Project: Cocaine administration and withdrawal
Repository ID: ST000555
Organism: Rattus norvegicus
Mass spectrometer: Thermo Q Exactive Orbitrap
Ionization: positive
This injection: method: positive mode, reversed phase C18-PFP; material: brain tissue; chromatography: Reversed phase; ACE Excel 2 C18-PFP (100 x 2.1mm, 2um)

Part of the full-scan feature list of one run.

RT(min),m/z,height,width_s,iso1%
5.67,463.5,3.4e4,6,-
5.67,592.5,3.3e4,5,-
5.67,336.4,3.3e4,2,-
5.68,648.6,1.1e5,3,-
5.68,347.3,6.5e4,3,-
5.68,708.1,6.3e4,4,-
5.68,342.3,5.7e4,3,-
5.68,711.2,4.4e4,3,-
5.68,449.6,4.2e4,18,-
5.68,325.2,4.2e4,3,-
5.68,689.7,3.7e4,4,-
5.68,682.7,7.9e4,1,-
5.68,331.2,6.2e4,5,-
5.68,709.2,5.9e4,4,72
5.68,708.4,5.8e4,5,-
5.68,675.3,4.0e4,4,-
5.68,367.2,3.5e4,4,-
5.68,633.5,3.2e4,6,-
5.69,305.3,9.7e4,2,32
5.69,359.2,5.6e4,4,-
5.69,662.7,4.8e4,1,-
5.69,528.7,3.1e4,3,-
5.70,606.3,7.7e4,4,-
5.70,268.6,4.4e4,9,-
5.70,470.2,3.1e4,5,-
5.71,605.1,5.0e4,4,-
5.71,624.3,3.7e4,4,-
5.71,904.6,3.7e4,2,-
5.71,906.2,3.4e4,9,-
5.71,844.6,3.3e4,3,-
5.71,491.4,3.3e4,6,-
5.71,717.4,3.2e4,7,-
5.71,584.3,3.2e4,7,-
5.71,693.4,3.1e4,4,-
5.72,733.6,1.5e5,2,-
5.72,298.2,6.5e4,3,-
5.72,339.3,6.4e4,3,-
5.72,281.3,6.0e4,2,-
5.72,303.3,5.6e4,3,-
5.72,618.8,5.1e4,4,-
